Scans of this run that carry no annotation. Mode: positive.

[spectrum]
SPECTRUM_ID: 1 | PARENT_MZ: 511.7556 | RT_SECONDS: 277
mz         Height
129.0562   36
135.1198   38
170.9992   43
171.0149   32
189.1616   51
278.9926   38
279.0386   200
280.0602   46
335.0329   36
425.0894   49
426.1115   45
444.7318   52
481.0927   113
491.2134   39
491.2455   70
492.2529   56
500.2449   999
500.7502   529
501.2454   105
501.7430   95
502.2543   38
511.7513   91

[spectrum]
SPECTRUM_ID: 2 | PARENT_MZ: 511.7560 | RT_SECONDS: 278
mz         Height
86.0983    64
161.1365   78
174.0365   62
189.0039   86
193.0541   64
201.0109   84
207.0062   68
217.2036   64
229.1918   86
249.0042   84
279.0407   84
285.0555   68
293.0151   113
294.9265   64
335.0274   148
481.0724   162
491.2514   80
500.2461   999
500.7530   613
501.2442   180
501.7349   82
511.7579   76

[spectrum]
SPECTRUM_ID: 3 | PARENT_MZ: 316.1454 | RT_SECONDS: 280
mz         Height
83.0871    65
124.0746   118
149.0375   104
149.0607   999
150.0646   189
161.0972   69
168.9821   69
180.1002   648
190.9755   78
201.1558   72
203.1140   72
204.0350   67
222.0497   76
237.1576   69
240.0575   106
246.1503   74
256.2819   72
283.1432   81
301.1486   166
303.1628   143
309.0476   69
311.1054   69

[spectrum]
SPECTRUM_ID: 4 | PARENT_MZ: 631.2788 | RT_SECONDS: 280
mz         Height
213.0017   98
222.0456   122
240.0445   92
298.2608   87
329.1150   174
334.1087   103
347.1271   214
365.1376   304
369.1322   100
370.1136   87
383.1289   127
383.3413   137
385.1411   95
400.1372   161
401.1364   262
489.3318   98
506.1917   108
552.0646   92
607.4975   85
629.2682   444
629.7352   116
631.2747   999

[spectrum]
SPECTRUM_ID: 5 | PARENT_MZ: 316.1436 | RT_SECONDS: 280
mz         Height
124.0762   62
125.0629   38
149.0585   999
150.0530   42
150.0646   62
169.0520   38
180.0737   70
180.1008   516
181.1080   107
190.0466   47
196.0763   48
210.0840   51
216.0378   38
240.0007   38
240.0533   158
252.9364   40
255.1749   47
258.0625   51
271.9198   41
299.1270   44
301.1571   57
303.1723   59

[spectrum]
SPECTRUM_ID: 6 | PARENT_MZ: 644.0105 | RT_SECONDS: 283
mz         Height
102.0683   83
112.0534   97
154.9337   63
156.9868   66
191.1036   73
230.0662   68
281.0886   66
350.9930   83
406.0876   100
425.1361   66
443.0511   68
503.5610   66
512.2463   78
557.2369   71
578.0379   76
603.0229   83
607.4306   63
624.7216   83
629.2758   71
640.9681   83
641.0165   190
644.0087   999

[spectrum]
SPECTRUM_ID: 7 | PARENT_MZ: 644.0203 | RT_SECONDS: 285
mz         Height
119.0493   46
120.9777   43
122.0588   44
189.0316   49
305.1234   47
309.9408   60
339.2166   76
375.1078   51
422.8612   51
425.1327   47
552.8794   49
564.4489   51
574.2388   46
576.5781   46
578.6333   46
590.5179   63
590.6985   47
636.0140   51
640.9995   171
641.5082   76
641.9585   47
644.0150   999

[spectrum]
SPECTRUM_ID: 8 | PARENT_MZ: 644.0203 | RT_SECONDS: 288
mz         Height
80.9493    80
163.0046   74
356.1640   68
363.0804   74
373.3669   71
384.1311   77
411.0832   114
418.2211   80
435.2728   85
455.0426   91
509.1684   71
550.3553   83
554.1130   74
555.2562   77
573.5494   80
602.0121   131
606.8419   91
620.3541   71
620.6926   85
641.0067   188
641.4955   137
644.0134   999

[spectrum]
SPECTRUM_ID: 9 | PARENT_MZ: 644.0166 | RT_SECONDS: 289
mz         Height
95.0910    60
129.1131   110
189.1796   64
249.9337   54
287.9753   58
309.1558   64
326.3659   73
394.9279   56
411.0728   88
533.8135   54
540.0192   80
586.3321   64
594.5837   56
602.0139   101
605.0142   75
622.0998   64
629.3623   62
639.9563   56
641.0066   135
641.3728   56
641.4861   60
644.0109   999

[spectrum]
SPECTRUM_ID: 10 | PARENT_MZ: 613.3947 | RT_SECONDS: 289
mz         Height
86.0956    100
141.0168   115
148.9328   95
154.9288   103
159.0258   154
187.1436   100
189.1629   125
216.1848   93
254.1987   112
255.2128   156
365.3189   699
383.2792   139
383.3313   999
384.3322   557
385.3348   176
400.4228   88
401.3363   288
413.2324   156
559.3809   156
577.3640   237
590.0891   112
595.3387   117

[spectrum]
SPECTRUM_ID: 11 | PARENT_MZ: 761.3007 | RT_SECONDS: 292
mz         Height
180.1047   60
184.0736   999
185.0765   82
226.1154   68
241.1362   64
248.8000   58
267.1133   74
297.1275   85
299.1412   273
300.1421   92
324.2256   51
343.1648   66
364.9978   51
433.9910   53
475.1709   307
476.1702   129
583.2626   53
584.2603   90
603.6049   51
603.8469   80
755.9033   60
757.3745   60

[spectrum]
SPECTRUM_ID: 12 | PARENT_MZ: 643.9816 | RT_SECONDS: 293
mz         Height
120.0783   226
121.0823   254
187.0304   226
214.0525   264
233.1556   245
266.9885   283
268.9672   396
270.9567   226
279.9731   283
284.1214   236
371.0198   264
397.7885   320
419.0096   226
478.8457   226
517.0573   377
547.6921   273
600.9266   302
602.0086   735
605.0239   302
637.2966   264
640.7361   236
640.9939   999

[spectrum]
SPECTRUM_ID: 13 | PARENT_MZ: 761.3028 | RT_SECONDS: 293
mz         Height
124.9999   103
161.8705   58
172.9730   70
184.0720   999
193.0408   72
212.9655   76
225.1083   60
269.1342   68
281.1245   78
299.0939   99
299.1393   563
300.1463   113
446.0385   62
464.1668   66
475.1639   399
476.1812   166
477.1771   105
515.8544   60
541.9936   64
670.2821   66
759.0935   70
759.6234   60

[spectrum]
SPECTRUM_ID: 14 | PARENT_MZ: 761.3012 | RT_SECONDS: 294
mz         Height
167.0341   55
184.0733   999
241.1366   55
271.1446   70
299.1375   604
300.1440   191
301.1447   44
339.1384   49
364.1702   46
394.9685   46
460.4801   46
464.2222   49
475.1691   703
476.1512   63
516.9882   55
557.1361   55
583.2473   66
585.2911   52
587.0368   61
640.2335   52
697.9991   47
759.3026   46

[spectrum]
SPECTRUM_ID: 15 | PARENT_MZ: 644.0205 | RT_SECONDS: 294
mz         Height
171.1139   428
187.9814   343
266.9488   457
274.1287   514
284.9366   471
318.1266   485
335.0078   371
440.0141   357
481.1085   414
488.1982   428
501.6572   357
505.1345   400
561.0777   685
562.0229   371
582.0409   357
602.0076   942
623.7742   414
633.2559   414
637.8699   414
641.0009   999
641.9475   485
642.2397   371

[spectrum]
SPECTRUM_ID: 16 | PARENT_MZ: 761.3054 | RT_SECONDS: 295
mz         Height
86.0973    81
133.9729   54
184.0726   999
185.0745   160
210.0807   53
224.1005   57
241.1380   67
266.9271   50
290.0082   50
299.1378   796
300.1186   82
300.1440   78
342.9747   48
344.0258   59
404.2172   48
428.1133   70
463.1788   50
475.1721   811
476.1639   136
482.1740   57
583.2665   102
759.2834   71

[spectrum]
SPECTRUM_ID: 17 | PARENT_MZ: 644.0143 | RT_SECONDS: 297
mz         Height
139.0189   35
143.1210   43
167.0382   40
247.9383   40
311.9864   49
314.1722   35
371.9157   36
403.9586   43
406.6545   40
424.9516   57
435.9637   43
439.0137   55
462.3430   43
489.3176   38
506.9998   47
537.0168   36
564.9435   36
601.9428   46
602.0235   101
621.2360   44
641.4993   59
644.0093   999

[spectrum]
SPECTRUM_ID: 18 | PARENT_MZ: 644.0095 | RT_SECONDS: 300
mz         Height
133.0823   60
235.0976   67
333.1721   74
361.2050   76
420.0100   69
441.0137   55
442.9677   60
464.3176   76
511.9562   72
558.9912   76
571.9103   72
578.0613   69
594.3401   76
602.0159   105
608.8625   98
619.9285   79
622.9823   57
635.6990   69
641.0029   93
641.1031   60
641.5017   79
644.0067   999

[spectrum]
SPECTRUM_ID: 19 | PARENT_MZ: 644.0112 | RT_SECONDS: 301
mz         Height
141.0085   58
162.8881   83
215.0543   68
251.1961   56
280.9243   68
311.9700   96
329.1998   75
339.0599   56
358.1197   71
372.8932   71
437.2180   56
512.2558   56
533.9624   73
536.8023   71
544.9937   77
591.6078   64
594.9028   58
598.0091   58
640.9996   135
641.4958   60
642.4761   53
644.0159   999

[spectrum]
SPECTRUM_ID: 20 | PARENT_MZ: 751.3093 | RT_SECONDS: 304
mz         Height
145.1027   102
184.0735   80
216.9476   85
273.0340   85
289.0266   83
289.1492   77
303.1720   88
317.0506   108
337.0787   74
437.1539   91
437.1924   999
438.2017   316
439.1999   128
455.1993   102
533.5481   91
551.1672   80
606.5544   97
622.9950   83
642.5148   97
696.8215   85
715.0623   94
729.9245   77

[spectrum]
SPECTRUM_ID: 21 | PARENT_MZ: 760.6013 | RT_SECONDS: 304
mz         Height
98.9820    41
184.0734   936
228.9460   41
239.1180   80
240.1382   61
241.1323   66
271.1529   57
299.1407   999
300.1444   162
301.1514   51
395.1600   49
462.1612   41
462.8945   44
463.1804   66
475.1145   40
475.1718   918
476.1785   171
477.1806   106
584.2742   47
737.0568   44
758.2932   44
760.5928   336

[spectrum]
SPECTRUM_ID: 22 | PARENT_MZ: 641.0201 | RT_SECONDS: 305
mz         Height
109.1033   764
116.0825   646
154.0570   881
193.0012   705
203.0983   793
227.1343   793
274.9244   735
283.1407   735
296.9327   764
329.9321   881
391.9785   764
420.7358   999
469.9020   676
495.2398   940
515.3962   764
518.1117   940
530.7144   705
542.0158   764
556.0018   764
582.0203   705
602.3212   793
616.0295   793

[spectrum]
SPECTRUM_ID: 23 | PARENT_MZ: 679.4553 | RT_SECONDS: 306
mz         Height
101.0596   71
114.0782   60
233.0702   92
235.1530   58
295.0627   68
307.0099   69
313.2866   58
337.1137   66
352.1358   62
365.1354   64
367.2521   54
430.0197   81
432.9696   56
461.1698   79
521.2614   64
546.9617   54
567.0142   75
585.8572   60
622.0452   68
660.3546   54
677.4435   107
679.4623   999

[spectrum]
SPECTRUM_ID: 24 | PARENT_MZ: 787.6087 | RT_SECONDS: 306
mz         Height
184.0739   999
233.0319   57
240.9940   38
310.1355   38
321.0648   40
322.9780   35
394.2630   35
401.0995   36
427.7570   34
473.7452   35
484.1900   35
487.4998   36
527.0281   38
570.9789   34
628.2733   36
680.2153   40
681.0099   40
782.7181   38
783.6785   38
784.4625   39
785.4278   52
787.6029   156

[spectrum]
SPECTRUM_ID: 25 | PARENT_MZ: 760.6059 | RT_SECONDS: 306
mz         Height
124.9998   87
184.0742   962
185.0798   87
212.1389   48
228.0865   43
239.1234   67
241.1310   170
242.1427   52
253.1375   52
299.0387   47
299.1385   999
300.1356   123
301.1486   57
401.8432   47
455.0132   45
457.1606   61
458.1683   48
475.1695   659
476.1747   175
477.1614   43
482.0986   40
518.8567   50

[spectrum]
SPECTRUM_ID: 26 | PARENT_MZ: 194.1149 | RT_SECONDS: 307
mz         Height
118.0005   67
135.0469   195
150.9382   47
152.9740   61
170.9492   35
177.0172   49
194.1178   999

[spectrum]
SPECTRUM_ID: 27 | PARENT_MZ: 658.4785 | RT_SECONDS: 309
mz         Height
116.9771   119
117.0917   999
118.0943   90
152.0198   95
158.0182   77
173.1208   98
175.1321   227
203.0746   106
230.0019   116
233.1787   175
242.1756   77
291.2204   121
299.1354   80
306.9051   88
349.2696   85
379.2301   98
407.3115   88
458.5559   80
495.0665   83
586.8956   108
600.9587   83
602.0307   137

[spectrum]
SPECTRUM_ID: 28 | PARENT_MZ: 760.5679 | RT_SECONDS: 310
mz         Height
125.0086   34
146.0625   34
184.0737   999
241.1270   44
253.1427   31
299.0707   36
299.1412   549
300.1431   48
379.6559   38
466.9458   33
475.1710   433
476.1735   86
490.7529   31
584.2625   49

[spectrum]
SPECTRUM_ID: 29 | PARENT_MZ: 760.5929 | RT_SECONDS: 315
mz         Height
125.0033   62
184.0732   999
185.0760   86
299.1409   207
300.1452   40
388.8658   30
403.0229   35
475.1728   207
476.1697   42
738.0522   32
738.6242   31
760.5857   428

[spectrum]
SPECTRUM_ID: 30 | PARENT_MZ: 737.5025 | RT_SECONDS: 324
mz         Height
112.0456   31
152.9366   30
156.9431   33
175.1314   30
184.0728   464
187.0007   37
213.1505   31
245.0514   27
285.0689   28
308.8936   28
405.1721   40
511.3908   44
565.7749   31
622.0305   27
622.8379   28
709.6216   29
734.5628   111
734.6165   47
735.4854   36
735.5722   53
735.6116   29
737.5019   999

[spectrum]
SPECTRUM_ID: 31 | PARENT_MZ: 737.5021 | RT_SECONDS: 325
mz         Height
113.1103   17
179.0099   15
184.0748   238
185.0687   21
187.1174   18
310.1887   16
351.1497   15
376.0912   15
434.4067   16
453.6897   15
608.9716   15
613.1315   15
618.3258   16
634.0502   15
644.0151   19
734.3668   15
734.4848   21
734.5701   58
735.3254   21
735.5769   44
735.8749   18
737.5035   999

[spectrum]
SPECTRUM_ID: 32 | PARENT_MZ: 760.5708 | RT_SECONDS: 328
mz         Height
184.0733   999
185.0745   50
299.1367   72
475.1811   39
622.0304   30

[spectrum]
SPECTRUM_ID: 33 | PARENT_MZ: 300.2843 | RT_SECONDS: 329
mz         Height
83.0797    73
85.1002    68
97.0902    60
114.9167   63
148.8994   52
157.0505   52
168.9917   68
222.9144   70
226.2680   70
227.0167   52
236.9296   63
253.2612   60
254.0156   57
254.2813   55
254.8857   50
256.8755   73
264.0269   81
278.1660   91
282.2337   70
282.2802   999
283.2838   290
284.2938   73

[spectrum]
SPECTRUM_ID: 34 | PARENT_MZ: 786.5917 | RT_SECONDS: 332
mz         Height
125.0014   76
146.9797   43
184.0738   999
782.5622   67
783.5904   56
786.5993   375

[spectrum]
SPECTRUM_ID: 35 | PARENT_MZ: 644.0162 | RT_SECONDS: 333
mz         Height
99.9041    123
101.0949   66
212.9542   87
224.9380   66
303.7517   84
323.2511   66
334.3194   66
337.1252   126
379.7746   90
380.9154   90
457.2178   78
466.2581   78
468.7668   72
471.4418   90
483.1277   72
508.3656   75
528.3489   81
528.9277   99
568.4858   114
584.1165   84
601.0074   69
644.0069   999

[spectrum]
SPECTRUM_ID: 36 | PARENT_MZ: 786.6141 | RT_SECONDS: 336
mz         Height
184.0748   999
185.0785   121
576.5628   35
783.5751   52
784.5668   30
786.6023   423

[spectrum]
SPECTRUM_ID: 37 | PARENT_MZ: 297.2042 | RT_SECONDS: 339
mz         Height
110.0685   37
128.8906   42
136.8968   40
136.9324   42
149.0976   34
159.0253   39
169.1540   33
218.0706   32
220.0747   32
233.0219   33
240.0923   36
250.9465   70
264.2675   46
270.1698   33
275.1471   47
279.2378   50
280.2360   43
282.2750   121
287.2004   47
290.1278   49
295.1158   49
297.2021   999

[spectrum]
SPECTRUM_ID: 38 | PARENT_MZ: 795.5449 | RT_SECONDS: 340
mz         Height
125.0020   18
153.1014   18
184.0741   130
209.1598   20
247.9265   20
265.2529   21
413.1845   18
433.1914   25
435.0904   24
487.2491   22
501.2046   23
591.0662   25
593.6292   20
603.3509   21
609.5123   23
633.9255   24
716.2197   20
768.0501   30
792.5946   29
793.3527   18
793.5946   18
795.5482   999

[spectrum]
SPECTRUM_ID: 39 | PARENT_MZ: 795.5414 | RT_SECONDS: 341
mz         Height
160.0031   17
184.0746   95
217.0527   19
405.0076   19
425.7834   18
430.0775   20
450.3946   23
469.0366   23
482.7313   21
483.1307   21
651.8385   22
655.5825   18
656.5676   22
678.3748   19
691.0349   17
696.9506   26
721.1535   18
733.5033   23
739.0800   18
789.0726   20
792.5911   23
795.5439   999

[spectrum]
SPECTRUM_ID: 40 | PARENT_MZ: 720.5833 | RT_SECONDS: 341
mz         Height
95.0860    31
121.1029   47
125.0003   67
127.0390   31
172.9665   32
184.0737   999
185.0816   42
225.1018   47
240.9015   39
244.8976   44
412.0278   54
420.6625   38
438.0602   31
457.2456   50
457.2802   43
555.3567   39
583.1367   35
644.4836   44
667.5078   35
718.4418   46
718.5774   149
720.5908   285

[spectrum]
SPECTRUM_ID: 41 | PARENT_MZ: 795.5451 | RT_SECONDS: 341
mz         Height
184.0728   88
189.1661   17
210.1113   20
228.1668   17
264.2705   17
265.2516   15
284.1091   15
285.9626   19
322.2238   16
323.0626   20
367.3470   16
514.1232   17
618.9102   18
622.0214   22
631.0150   18
696.0555   19
697.4749   16
760.5782   18
762.9948   25
770.5146   16
793.7375   17
795.5424   999

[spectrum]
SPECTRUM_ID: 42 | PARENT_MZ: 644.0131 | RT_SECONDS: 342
mz         Height
125.0045   44
125.9512   51
188.9089   46
190.9545   90
206.9703   51
258.1179   59
307.1437   54
337.1998   137
393.2566   59
412.2448   44
491.1293   44
495.2260   68
516.9295   44
522.1965   56
557.2886   59
565.4059   47
577.0803   51
584.8348   54
622.0178   56
634.8711   46
641.6724   51
644.0146   999

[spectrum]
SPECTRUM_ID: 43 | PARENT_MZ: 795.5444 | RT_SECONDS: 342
mz         Height
98.9833    21
117.0876   29
125.0007   41
184.0759   157
217.1199   22
250.0819   25
291.2057   27
336.0201   22
413.2772   21
439.9964   20
453.1572   31
536.5353   23
540.7822   20
550.2264   20
655.5704   30
687.0175   26
734.6232   27
779.8602   31
783.9613   26
791.5431   21
792.6174   31
795.5441   999

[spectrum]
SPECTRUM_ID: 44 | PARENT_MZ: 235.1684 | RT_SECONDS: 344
mz         Height
99.9848    54
118.9172   92
161.0555   81
175.0388   73
176.0341   52
179.1101   176
180.1099   71
192.9973   71
195.1161   87
198.0325   79
201.9026   54
211.0622   73
227.0264   52
229.9923   76
235.1722   999

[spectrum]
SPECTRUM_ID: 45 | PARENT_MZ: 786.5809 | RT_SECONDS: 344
mz         Height
146.9797   41
184.0417   42
184.0740   999
185.0795   44
782.5740   71

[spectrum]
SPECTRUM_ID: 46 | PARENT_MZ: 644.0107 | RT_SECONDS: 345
mz         Height
213.1489   49
226.0045   65
250.1159   55
397.0577   61
413.0492   47
438.2590   69
473.3306   51
484.7267   53
496.2449   47
503.3255   49
503.3547   49
530.6194   51
539.2667   86
539.3008   55
540.3187   51
559.2935   69
565.5035   100
601.3745   61
603.0143   76
606.2460   118
642.0075   65
644.0156   999

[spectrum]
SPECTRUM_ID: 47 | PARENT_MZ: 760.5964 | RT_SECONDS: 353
mz         Height
124.9984   52
184.0731   999
185.0772   69
760.5886   283

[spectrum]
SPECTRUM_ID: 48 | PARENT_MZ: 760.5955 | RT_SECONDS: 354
mz         Height
125.0001   49
184.0735   999
185.0769   75

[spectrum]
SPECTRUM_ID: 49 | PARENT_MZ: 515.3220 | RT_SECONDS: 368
mz         Height
86.0887    98
104.1083   342
216.9865   59
301.9357   78
313.2111   65
339.2219   123
341.3034   96
404.0134   63
421.2813   59
421.7850   63
422.1074   68
449.8285   63
459.2479   903
460.2498   98
479.3404   74
488.0057   76
496.1972   57
504.3469   66
511.2949   59
513.3608   74
513.5137   65
515.3192   999

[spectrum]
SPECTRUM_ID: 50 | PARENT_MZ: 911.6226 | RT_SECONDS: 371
mz         Height
120.0805   40
136.0710   40
199.1805   37
227.0336   40
432.4550   39
472.2992   49
480.6623   39
531.0308   47
593.2841   39
600.4923   40
644.0190   63
645.3915   43
659.4146   43
756.9826   48
829.0708   37
832.4077   68
871.0925   39
888.9621   48
897.3587   52
908.4864   59
908.6461   41
911.6318   999

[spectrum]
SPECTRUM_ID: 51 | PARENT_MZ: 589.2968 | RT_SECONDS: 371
mz         Height
107.0603   66
179.9694   62
180.0774   82
180.1058   101
182.0427   59
187.1853   62
197.1071   69
231.0264   55
299.1412   999
300.1471   273
301.1563   273
303.1701   430
358.7794   62
370.9440   78
372.1023   71
463.7966   60
466.2283   117
523.1492   57
535.0243   60
558.0080   80
586.7352   59
589.3040   121

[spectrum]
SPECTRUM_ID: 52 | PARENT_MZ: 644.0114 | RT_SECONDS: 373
mz         Height
140.0541   82
153.8306   79
167.0408   79
180.9315   88
184.0697   113
189.0940   82
263.7556   70
265.9509   73
286.0405   88
299.1410   76
341.2981   238
382.1788   70
404.8342   79
408.9306   79
454.3383   73
460.2190   82
610.7516   85
619.5070   79
624.5398   82
640.4128   155
640.9929   97
644.0101   999

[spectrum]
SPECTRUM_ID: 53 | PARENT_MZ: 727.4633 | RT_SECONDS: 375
mz         Height
97.0727    83
176.0534   78
184.0741   436
200.0985   136
287.1447   88
314.9790   86
332.9464   98
337.2763   194
339.2899   207
340.2979   343
390.2671   86
466.3572   81
480.2629   81
572.8945   83
576.3639   108
587.5385   146
589.5616   91
641.3520   159
683.4953   81
686.4744   81
725.8691   91
727.4631   999

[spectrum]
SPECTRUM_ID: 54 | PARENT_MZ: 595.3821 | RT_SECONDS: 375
mz         Height
93.8577    49
181.0772   45
194.0879   63
242.1256   49
247.0583   45
267.0016   55
285.1729   59
295.2372   77
301.1569   45
302.1621   65
303.1856   55
463.2457   63
504.4718   63
509.0442   81
518.7665   73
520.2197   61
537.7634   49
549.5429   55
550.8455   63
592.4102   61
593.3585   45
595.3810   999

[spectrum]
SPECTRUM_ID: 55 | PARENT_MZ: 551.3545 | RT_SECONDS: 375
mz         Height
137.1336   66
199.0826   64
208.0020   54
209.0739   52
250.1381   48
286.1711   50
289.2494   48
314.2095   64
322.7208   70
339.2165   195
342.3188   73
357.2177   52
382.1291   66
405.0955   52
408.7636   54
408.8056   82
465.2389   59
478.2336   59
479.2657   59
494.9692   70
497.9669   104
551.3560   999

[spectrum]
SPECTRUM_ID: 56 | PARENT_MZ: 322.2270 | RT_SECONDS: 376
mz         Height
75.0445    32
95.0907    31
112.0282   551
114.0260   53
121.0347   251
131.0025   136
149.0105   193
167.0194   85
211.2039   105
212.2113   34
217.0937   62
217.1290   612
219.1278   43
223.0474   247
226.1335   81
285.1759   162
294.9437   50
300.3255   40
303.1185   32
303.1830   505
304.1856   34
322.2268   999

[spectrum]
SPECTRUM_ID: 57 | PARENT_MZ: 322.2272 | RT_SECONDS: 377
mz         Height
81.0688    34
85.1005    42
94.9256    46
97.1051    35
99.0222    32
109.1004   36
112.0287   335
121.0324   89
130.9995   82
133.0598   35
149.0139   129
204.1369   35
211.1393   33
217.1280   666
223.0507   193
267.1648   33
268.1802   41
285.1750   89
287.2473   44
290.1217   35
303.1820   212
322.2254   999

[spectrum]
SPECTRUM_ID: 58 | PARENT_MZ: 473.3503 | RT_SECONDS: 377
mz         Height
112.0286   164
112.9891   33
121.0159   34
121.0386   37
131.0025   65
150.0149   31
151.1438   31
217.1276   199
223.0471   71
285.1772   37
303.1816   105
304.1940   54
322.2272   999
322.7311   269
323.2313   105
330.7199   41
331.2294   34
343.2517   34
343.7445   35
359.2059   37
400.1872   38
452.0268   33

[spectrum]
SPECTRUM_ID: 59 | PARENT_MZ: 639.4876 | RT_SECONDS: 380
mz         Height
169.9615   42
261.1381   56
315.1844   41
317.6773   55
321.2159   146
336.2326   47
337.1069   404
337.1985   52
339.2194   809
340.2260   120
357.2312   999
357.6577   42
358.2352   107
375.2011   57
375.2469   205
415.2417   51
491.8034   44
586.3728   55
597.4601   59
598.9149   42
623.0820   60
639.4883   459

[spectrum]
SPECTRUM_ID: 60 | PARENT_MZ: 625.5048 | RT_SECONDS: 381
mz         Height
245.9363   43
322.2285   42
325.2350   227
326.2411   35
393.9691   32
477.9891   45
540.0046   78
622.0290   999
623.0314   289

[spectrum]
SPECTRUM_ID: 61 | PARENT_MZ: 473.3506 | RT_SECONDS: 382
mz         Height
112.0223   36
131.0015   35
149.0123   36
217.1248   79
223.0451   82
226.1368   51
285.2424   38
303.1844   159
322.2292   999
322.7267   303
323.2331   86
324.2223   40
359.2098   75

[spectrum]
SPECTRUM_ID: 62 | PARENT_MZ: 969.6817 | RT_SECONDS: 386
mz         Height
104.8912   666
171.1379   666
196.8747   666
289.0390   523
357.2031   666
427.0270   737
536.3059   571
560.9536   785
566.1335   999
640.1196   666
641.0020   761
740.3618   619
744.6906   642
757.0657   547
760.6163   571
798.0787   619
807.5706   523
821.8401   666
885.8826   547
907.3078   690
961.0936   809
967.2425   642

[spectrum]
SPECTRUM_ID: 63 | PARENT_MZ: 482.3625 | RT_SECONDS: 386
mz         Height
86.0973    337
98.9811    107
104.1084   999
117.0899   120
125.0027   427
127.0047   149
175.1392   102
184.0759   521
205.0308   132
233.1753   102
240.1044   124
270.9193   107
272.0232   162
276.1480   107
313.2808   222
400.2693   128
439.4945   124
449.3587   137
450.9991   120
460.2441   145
469.5538   145
480.3448   286

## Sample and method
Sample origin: Homo sapiens
Instrument: impact
Method: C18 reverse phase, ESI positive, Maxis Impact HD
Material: feces
Extract: ethanol-water (9:1)
Clinical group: healthy
Time: day 12
Title: Malawi Legume Study
